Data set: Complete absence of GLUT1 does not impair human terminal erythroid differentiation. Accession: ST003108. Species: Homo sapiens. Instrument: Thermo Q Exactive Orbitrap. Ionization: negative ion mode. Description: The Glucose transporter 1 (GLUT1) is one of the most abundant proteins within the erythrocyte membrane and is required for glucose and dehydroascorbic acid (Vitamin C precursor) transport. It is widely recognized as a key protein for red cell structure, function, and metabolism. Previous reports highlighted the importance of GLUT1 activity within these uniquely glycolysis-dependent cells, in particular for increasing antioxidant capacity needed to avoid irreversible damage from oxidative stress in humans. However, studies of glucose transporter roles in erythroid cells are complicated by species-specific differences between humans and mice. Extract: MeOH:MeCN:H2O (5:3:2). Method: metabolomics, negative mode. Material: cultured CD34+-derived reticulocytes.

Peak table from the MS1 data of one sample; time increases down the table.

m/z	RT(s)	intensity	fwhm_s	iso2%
518.9308	44	1.2e4	7	-
586.9187	44	9.6e3	5	-
468.8965	44	7.4e3	3	-
362.9115	44	6.4e3	5	-
592.8637	44	6.0e3	5	-
68.9942	44	6.0e3	9	-
632.8809	44	5.6e3	3	-
618.8878	44	4.9e3	2	-
430.8985	44	4.0e3	5	-
280.9082	44	3.8e3	7	-
264.9343	45	3.8e4	8	-
166.9927	45	3.4e4	15	-
482.9120	45	1.8e4	6	-
292.9398	45	1.5e4	13	-
602.8919	45	1.1e4	5	-
398.9303	45	1.1e4	8	-
588.8765	45	1.1e4	6	-
656.8636	45	9.5e3	5	-
670.8798	45	7.9e3	4	-
654.9066	45	6.6e3	3	-
618.8658	45	6.0e3	4	-
558.8873	45	5.8e3	5	-
686.8536	45	5.8e3	4	-
640.8908	45	5.6e3	2	-
482.8909	45	4.8e3	6	-
348.8957	45	4.1e3	3	-
348.9338	45	4.0e3	3	-
422.9485	45	3.3e3	7	-
196.9462	45	1.8e4	8	-
436.9277	45	1.7e4	7	-
520.8890	45	1.7e4	6	-
452.9017	45	1.5e4	8	-
504.9153	45	1.4e4	6	-
506.8731	45	1.4e4	5	-
534.9045	45	1.3e4	5	-
466.9174	45	1.1e4	5	-
572.9025	45	8.5e3	6	-
578.8478	45	8.1e3	4	-
574.8608	45	7.6e3	4	-
454.9173	45	7.5e3	6	-
672.8375	45	6.9e3	3	-
428.8570	45	6.7e3	7	-
560.8817	45	6.7e3	6	-
468.8757	45	6.3e3	6	-
494.8861	45	6.1e3	8	-
550.8787	45	5.9e3	6	-
550.8537	45	5.8e3	6	-
646.8360	45	5.7e3	3	-
566.8279	45	5.0e3	4	-
548.8585	45	4.8e3	3	-
360.9084	45	4.4e3	8	-
186.9173	45	4.3e3	6	-
740.8254	45	4.1e3	2	-
302.9686	46	4.6e4	9	-
234.9808	46	4.6e4	10	-
288.9530	46	4.4e4	8	-
368.9403	46	3.9e4	8	-
210.9361	46	1.7e4	7	-
422.9123	46	1.4e4	7	-
356.9404	46	1.4e4	6	-
490.8995	46	1.0e4	5	-
468.9321	46	9.1e3	5	-
492.8943	46	8.7e3	6	-
400.9453	46	8.5e3	6	-
412.8831	46	8.5e3	6	-
426.8986	46	8.1e3	6	-
438.9435	46	8.0e3	8	-
510.8602	46	8.0e3	6	-
522.8469	46	8.0e3	6	-
224.9519	46	7.4e3	7	-
604.8500	46	7.0e3	5	-
330.9428	46	6.7e3	9	-
628.8693	46	6.6e3	5	-
360.9274	46	6.6e3	6	-
590.8347	46	6.3e3	4	-
576.8559	46	6.2e3	4	-
526.8343	46	5.9e3	4	-
424.9282	46	5.6e3	6	-
376.9016	46	5.4e3	5	-
506.9098	46	4.8e3	6	-
530.8918	46	4.6e3	6	-
284.9160	46	4.5e3	4	-
512.8181	46	4.4e3	7	-
644.8442	46	4.3e3	4	-
414.9019	46	4.0e3	5	-
334.9167	46	3.8e3	8	-
444.8309	46	3.7e3	5	-
220.9650	47	5.5e4	9	-
354.9248	47	4.8e4	7	-
300.9529	47	4.0e4	11	-
370.8987	47	2.6e4	8	-
384.9146	47	1.9e4	9	-
344.8957	47	1.8e4	7	-
370.9559	47	1.7e4	7	-
438.8860	47	1.5e4	7	-
304.9269	47	1.5e4	8	-
358.9115	47	1.4e4	8	-
318.9426	47	1.4e4	8	-
386.9300	47	9.7e3	7	-
322.9137	47	9.6e3	8	-
